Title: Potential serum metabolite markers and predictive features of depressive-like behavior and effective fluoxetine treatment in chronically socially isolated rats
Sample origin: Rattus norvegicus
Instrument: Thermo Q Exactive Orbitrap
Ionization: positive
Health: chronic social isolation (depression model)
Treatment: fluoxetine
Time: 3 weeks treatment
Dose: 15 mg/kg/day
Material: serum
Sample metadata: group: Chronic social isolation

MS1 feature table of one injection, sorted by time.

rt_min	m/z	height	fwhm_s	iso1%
12.96	88.0755	7.5e5	80	-
12.96	270.0998	6.6e5	10	-
12.96	130.1588	4.8e5	119	-
12.96	72.0807	4.7e5	205	-
12.96	266.1591	2.9e5	13	-
12.96	108.0680	2.8e5	385	-
12.96	314.1225	2.2e5	10	-
12.96	89.0684	2.0e5	13	-
12.96	222.1136	1.8e5	211	-
12.96	175.0710	1.6e5	13	-
12.96	268.1018	6.2e4	27	-
12.96	121.0646	3.7e4	20	-
12.96	356.3512	3.3e4	103	-
13.01	238.0446	3.4e5	13	-
13.01	180.0863	1.7e5	23	-
13.01	138.1023	1.2e5	27	-
13.01	425.2109	1.2e5	13	-
13.01	168.0651	5.6e4	23	-
13.01	284.3305	5.2e4	103	-
13.01	320.1627	4.2e4	13	-
13.01	146.1173	3.8e4	119	-
13.01	83.0459	3.2e4	142	-
13.01	134.0809	3.1e4	60	-
13.01	106.0860	2.1e4	33	-
13.01	133.0797	1.9e4	33	-
13.01	145.0492	1.8e4	33	-
13.01	138.0660	1.8e4	37	-
13.07	235.0919	6.2e5	13	-
13.07	298.1002	5.9e5	13	-
13.07	305.1447	5.2e5	13	-
13.07	320.0821	2.0e5	13	-
13.07	342.0639	9.2e4	13	-
13.07	834.8862	4.3e4	37	-
13.07	240.1333	3.6e4	20	-
13.07	259.1759	3.6e4	17	-
13.07	112.0867	2.2e4	53	-
13.12	83.0576	4.3e5	20	-
13.12	104.0704	4.3e5	23	-
13.12	220.0812	5.9e4	27	-
13.12	88.0504	4.8e4	103	-
13.18	133.0606	1.5e5	13	-
13.18	226.9509	1.1e5	60	-
13.18	81.0425	5.0e4	90	-
13.18	260.1232	3.9e4	20	-
13.18	204.0863	2.7e4	13	-
13.24	295.0951	1.3e5	13	-
13.24	243.0944	4.9e4	17	-
13.24	191.0399	3.6e4	53	-
13.24	354.9307	3.5e4	47	-
13.24	86.0234	3.3e4	86	-
13.24	187.0710	2.5e4	17	-
13.24	82.9448	1.8e4	40	-
13.29	60.0446	2.3e5	20	-
13.29	134.0598	7.5e4	23	-
13.29	811.6005	2.4e4	53	-
13.35	221.1102	1.3e6	211	-
13.35	144.9819	8.6e5	33	-
13.35	277.0457	5.9e5	10	-
13.35	184.1441	4.6e5	13	-
13.35	169.0968	3.7e5	30	11
13.35	152.0703	3.2e5	33	7
13.35	246.0942	2.8e5	33	-
13.35	299.0276	2.3e5	10	-
13.35	224.1124	1.9e5	27	9
13.35	206.1018	1.3e5	20	-
13.35	126.0217	1.2e5	17	-
13.35	338.1549	8.5e4	23	-
13.35	151.0863	4.7e4	47	-
13.35	106.0523	4.0e4	63	-
13.35	155.0812	3.7e4	198	-
13.35	148.0965	3.7e4	100	-
13.35	222.1483	2.0e4	47	-
13.40	84.0806	6.4e5	33	-
13.40	288.1909	2.5e5	20	15
13.40	302.1338	9.7e4	13	-
13.40	239.0965	5.8e4	73	-
13.40	81.0471	4.6e4	53	-
13.40	366.3356	3.0e4	33	-
13.40	254.0934	2.7e4	86	-
13.40	170.1285	2.3e4	90	-
13.40	170.1172	2.2e4	50	-
13.40	189.0867	2.2e4	27	-
13.40	153.9930	1.8e4	33	-
13.46	698.3399	1.5e5	13	62
13.46	238.1543	1.4e5	13	-
13.46	243.1444	6.6e4	20	-
13.46	668.3335	5.7e4	13	-
13.46	254.1495	3.2e4	20	-
13.46	178.9904	1.8e4	30	-
13.51	582.2920	3.8e5	20	53
13.51	266.1591	3.2e5	13	-
13.51	135.0026	1.5e5	66	-
13.51	227.1384	1.2e5	13	-
13.51	168.0765	3.0e4	96	-
13.51	118.1224	2.7e4	53	-
13.51	132.9869	2.6e4	20	-
13.51	152.9946	2.3e4	33	-
13.51	413.2650	2.1e4	33	-
13.51	85.0759	1.8e4	23	-
13.51	542.3200	1.7e4	30	-
13.57	632.8156	1.0e6	17	58
13.57	104.0704	4.2e5	53	-
13.57	141.1132	3.9e5	17	-
13.57	270.9769	6.5e4	50	-
13.57	157.0057	5.5e4	169	-
13.57	107.9666	5.4e4	27	-
13.57	216.9223	4.0e4	30	-
13.57	232.1115	2.8e4	86	-
13.57	153.1019	2.4e4	37	-
13.57	106.0860	2.2e4	30	-
13.57	129.0737	2.2e4	56	-
13.57	230.2475	2.1e4	37	-
13.62	146.0809	3.7e5	135	-
13.62	158.9638	1.1e5	63	-
13.62	238.0888	6.9e4	89	-
13.62	393.2965	6.0e4	60	-
13.62	219.0971	4.1e4	33	-
13.62	238.0825	2.5e4	23	-
13.62	148.9351	2.1e4	27	-
13.62	406.3281	2.1e4	33	-
13.62	140.1067	2.0e4	50	-
13.62	105.0697	2.0e4	50	-
13.68	777.3742	3.5e5	13	98
13.68	246.1078	6.8e4	13	-
13.68	81.0474	4.8e4	23	-
13.68	189.0730	4.3e4	83	-
13.68	474.2541	2.8e4	13	-
13.68	274.1755	2.5e4	13	-
13.68	128.0816	2.2e4	53	-
13.73	260.0522	1.4e5	13	-
13.73	227.1748	5.0e4	16	-
13.73	305.1235	4.6e4	36	-
13.73	243.9411	2.1e4	17	-
13.79	182.0921	3.3e5	17	9
13.79	178.0859	3.1e4	136	-
13.90	83.0575	6.6e5	20	-
13.90	258.1211	5.8e5	20	-
13.90	187.1438	2.4e5	13	-
13.90	98.9834	1.7e5	20	-
13.90	622.1700	5.4e4	20	-
13.90	416.0652	3.3e4	30	-
13.90	140.0815	2.6e4	129	-
13.90	167.9983	2.3e4	89	-
13.90	165.1118	1.9e4	36	-
13.90	210.1120	1.8e4	99	-
13.96	794.2951	1.1e6	13	-
13.96	296.0650	1.1e6	16	8
13.96	124.9993	8.3e5	16	-
13.96	221.0180	7.6e5	20	6
13.96	259.1069	7.2e5	16	-
13.96	84.0806	6.5e5	23	-
13.96	64.5263	5.9e5	16	-
13.96	665.7444	3.9e5	10	-
13.96	166.0260	3.9e5	16	-
13.96	138.9950	3.1e5	172	-
13.96	224.0113	2.9e5	26	-
13.96	553.1667	2.4e5	16	-
13.96	537.6948	2.3e5	16	-
13.96	140.0104	2.3e5	16	-
13.96	280.0753	2.0e5	16	-
13.96	110.0198	1.9e5	30	-
13.96	358.0339	1.9e5	16	-
13.96	180.0215	1.4e5	26	-
13.96	280.0786	1.3e5	16	-
13.96	196.0163	1.2e5	33	-
13.96	71.0723	1.2e5	13	-
13.96	442.6362	1.2e5	16	-
13.96	571.1868	1.1e5	13	48
13.96	284.1057	1.1e5	16	-
13.96	358.1122	1.1e5	13	-
13.96	280.1072	1.1e5	16	-
13.96	83.0513	1.0e5	16	-
13.96	443.5872	9.6e4	20	-
13.96	166.0616	7.6e4	10	-
13.96	83.0399	7.4e4	16	-
13.96	153.0106	7.1e4	20	-
13.96	169.9769	6.7e4	60	-
13.96	70.0216	6.4e4	20	-
13.96	83.0807	6.1e4	30	-
13.96	281.0879	6.1e4	20	-
13.96	64.7771	6.0e4	16	-
13.96	183.0097	5.9e4	20	-
13.96	141.9831	5.7e4	159	-
13.96	238.0268	4.5e4	16	-
13.96	137.9871	4.0e4	56	-
13.96	80.0368	3.1e4	168	-
13.96	121.0646	2.9e4	43	-
13.96	132.0805	2.6e4	66	-
13.96	198.1121	2.5e4	70	-
13.96	212.0947	2.2e4	76	-
14.01	258.1239	7.6e5	16	-
14.01	605.1808	4.1e5	16	21
14.01	258.1322	2.8e5	20	-
14.01	408.6425	2.0e5	16	-
14.01	213.1594	1.7e5	16	-
14.01	60.0810	9.0e4	20	-
14.01	83.0535	8.3e4	26	-
14.01	141.1019	7.2e4	20	-
14.01	443.6043	3.9e4	16	-
14.01	172.1521	3.5e4	244	-
14.01	390.0886	2.7e4	20	-
14.01	376.3200	2.6e4	92	-
14.01	139.1227	2.5e4	33	-
14.01	72.0444	2.4e4	106	-
14.01	145.0492	2.3e4	20	-
14.01	122.0598	2.1e4	109	-
14.06	86.0962	4.9e5	306	-
14.06	348.0785	4.6e5	23	9
14.06	60.0446	2.3e5	46	-
14.06	317.1578	1.4e5	20	-
14.06	238.0863	8.7e4	188	-
14.06	392.1044	7.6e4	23	-
14.06	185.1281	7.5e4	23	-
14.06	595.1521	5.0e4	20	-
14.06	157.0605	3.9e4	142	-
14.06	380.0155	3.7e4	20	-
14.06	811.6001	3.0e4	59	-
14.06	200.1277	2.6e4	158	-
14.06	109.0714	2.2e4	142	-
14.12	132.1017	1.7e6	40	-
14.12	90.0548	1.4e6	63	-
14.12	114.0660	9.9e5	13	-
14.12	231.1697	4.3e5	16	-
14.12	125.0150	4.1e5	23	-
14.12	83.0516	1.1e5	26	-
14.12	173.1282	5.4e4	23	-
14.12	338.0499	4.9e4	10	-
14.12	365.0686	3.5e4	13	-
14.17	140.1067	2.0e4	76	-
14.28	239.0690	1.5e5	13	-
14.28	161.1281	7.1e4	20	-
14.28	270.9771	3.5e4	33	-
14.34	240.0496	6.7e4	13	-
14.34	354.9309	2.2e4	26	-
14.39	74.0600	6.0e5	30	-
14.39	135.0026	1.2e5	53	-
14.39	107.9666	4.4e4	49	-
14.39	128.9505	3.0e4	135	-
14.39	133.0629	2.7e4	23	-
14.39	216.9224	2.2e4	50	-
14.39	152.9946	2.2e4	40	-
14.39	170.0809	1.8e4	40	-
14.45	105.0422	1.3e6	122	-
14.45	229.1290	1.1e6	13	9
14.45	114.0660	1.0e6	102	-
14.45	84.0806	7.0e5	49	-
14.45	296.1267	2.7e5	13	-
14.45	251.1108	9.8e4	13	-
14.45	118.1224	2.9e4	92	-
14.45	204.1227	2.7e4	89	-
14.45	73.0841	2.3e4	102	-
14.45	134.0810	2.2e4	30	-
14.45	112.0391	1.9e4	53	-
14.45	199.1074	1.8e4	27	-
14.50	187.1438	4.8e5	13	-
14.50	60.0558	4.4e5	82	-
14.50	133.1333	1.9e5	17	-
14.50	142.1225	7.8e4	175	-
14.50	227.1749	7.7e4	13	-
14.50	209.1268	3.8e4	26	-
14.50	170.0920	3.4e4	17	-
14.50	240.1007	3.1e4	36	-
14.50	170.1171	2.3e4	112	-
14.50	95.0564	1.8e4	43	-
14.50	112.0867	1.8e4	95	-
14.56	520.5077	2.7e4	36	-
14.56	169.0420	2.5e4	30	-
14.56	406.3282	2.0e4	43	-
14.56	167.0812	1.7e4	23	-
14.61	255.1332	1.5e5	53	13
14.61	136.0480	3.7e4	53	-
14.61	133.0629	2.3e4	30	-
14.67	180.0863	5.7e5	16	-
14.67	225.1316	3.0e5	26	11
14.67	162.0758	2.5e5	20	-
14.67	172.1078	1.4e5	13	-
14.67	203.1578	7.7e4	23	-
14.67	145.0493	3.9e4	16	-
14.67	352.3198	3.4e4	95	-
14.67	127.0387	2.5e4	43	-
14.67	208.0745	2.1e4	49	-
14.67	129.0737	1.9e4	86	-
14.67	75.0570	1.9e4	50	-
14.67	202.1224	1.8e4	30	-
14.67	105.0449	1.8e4	33	-
14.72	144.9819	9.5e5	36	-
14.72	110.0199	1.8e5	13	-
14.72	199.1186	1.5e5	13	-
14.72	181.9879	1.1e5	182	-
14.72	180.9894	1.0e5	159	-
14.72	183.9884	9.1e4	36	-
14.72	141.9580	8.7e4	46	-
14.72	202.0683	7.4e4	13	-
14.72	226.0118	6.1e4	16	-
14.72	186.9807	5.7e4	132	-
14.72	209.9457	4.2e4	53	-
14.72	200.9961	4.1e4	59	-
14.72	155.9736	4.0e4	129	-
14.72	95.0437	3.8e4	79	-
14.72	201.9906	3.6e4	76	-
14.72	198.0038	3.6e4	109	-
14.72	195.0051	3.5e4	72	-
14.72	85.0284	2.9e4	13	-
14.72	196.0036	2.7e4	46	-
14.72	113.9633	2.6e4	162	-
14.72	62.0430	2.2e4	93	-
14.72	94.5454	2.1e4	69	-
14.72	238.0267	1.8e4	26	-
14.78	198.1233	3.9e5	13	-
14.78	220.1052	2.7e5	13	-
14.78	94.0449	2.0e5	66	-
14.78	154.1336	1.1e5	13	-
14.78	212.1389	3.4e4	26	-
14.78	101.0725	1.8e4	102	-
14.83	260.1598	2.5e5	20	14
14.83	70.0651	1.9e5	76	-
14.83	266.1854	1.2e5	16	-
14.83	151.0303	2.7e4	119	-
14.83	112.0056	2.6e4	56	-
14.83	85.0395	2.4e4	109	-
14.83	316.9694	2.0e4	23	-
14.89	204.1470	1.6e5	13	-
14.89	158.1285	1.4e5	23	-
14.89	229.0790	6.2e4	16	-
14.89	247.1133	3.1e4	20	-
14.89	165.0701	2.5e4	52	-
14.89	152.0322	2.3e4	69	-
14.89	82.0652	1.9e4	49	-
14.94	884.7048	6.7e4	13	-
14.94	124.0410	6.4e4	62	-
15.00	83.0405	3.6e4	33	-
15.05	217.1541	9.7e4	20	-
15.05	177.0463	1.9e4	36	-
15.11	74.0963	1.6e6	79	-
15.11	61.0398	1.2e6	148	-
15.11	165.0506	1.2e6	66	4
15.11	192.0614	8.2e5	59	13
15.11	84.0806	7.2e5	16	-
15.11	197.1029	5.4e5	16	-
15.11	74.0599	5.4e5	43	-
15.11	152.0357	4.4e5	66	10
15.11	219.0847	1.9e5	16	-
15.11	166.0510	1.3e5	36	-
15.11	206.0769	1.3e5	56	-
15.11	211.1186	1.0e5	16	-
15.11	206.1138	9.5e4	16	-
15.11	110.0711	7.6e4	16	-
15.11	169.0455	7.1e4	66	-
15.11	393.2967	6.5e4	102	-
15.11	141.0505	6.1e4	59	-
15.11	250.1771	6.0e4	92	-
15.11	239.0967	5.4e4	46	-
15.11	124.0237	5.3e4	66	-
15.11	189.0730	5.0e4	105	-
15.11	81.0471	3.9e4	49	-
15.11	151.0302	3.4e4	56	-
15.11	356.3511	3.4e4	161	-
15.11	259.1393	3.2e4	13	-
15.11	413.2649	3.1e4	92	-
15.11	184.0565	2.9e4	62	-
15.11	238.0824	2.6e4	36	-
15.11	82.0133	2.5e4	62	-
15.11	138.0660	2.3e4	92	-
15.11	117.1020	1.9e4	79	-
15.11	174.0814	1.8e4	109	-
15.11	182.0324	1.8e4	36	-
15.16	90.0548	1.1e6	43	-
15.16	88.0755	8.4e5	122	-
15.16	123.0401	6.6e5	66	5
15.16	164.0665	5.1e5	59	12
15.16	130.1588	4.7e5	59	-
15.16	141.1132	4.0e5	52	-
15.16	104.0704	3.5e5	267	5
15.16	60.0446	2.2e5	39	-
15.16	180.0862	2.1e5	13	-
15.16	276.1546	1.9e5	13	-
15.16	124.0887	1.6e5	102	-
15.16	170.0407	1.2e5	62	-
15.16	114.5582	5.8e4	62	-
15.16	156.1380	5.0e4	238	-
15.16	126.0183	4.8e4	122	-
15.16	168.0652	3.6e4	62	-
15.16	265.0146	3.3e4	52	-
15.16	158.1537	3.0e4	198	-
15.16	165.0467	3.0e4	102	-
15.16	152.0815	2.9e4	16	-
15.16	140.0104	2.3e4	69	-
15.16	183.0612	1.9e4	39	-
15.16	296.9647	1.9e4	13	-
15.16	272.9432	1.8e4	33	-
15.16	300.2010	1.8e4	46	-
15.21	144.9818	5.7e5	16	-
15.21	225.1228	3.0e5	16	-
15.21	120.0653	2.7e5	306	-
15.21	219.1334	2.0e5	10	-
15.21	110.0081	1.3e5	66	-
15.21	223.9879	1.1e5	205	-
15.21	240.1698	6.8e4	13	-
15.21	267.1712	5.2e4	138	-
15.21	211.0559	3.5e4	72	-
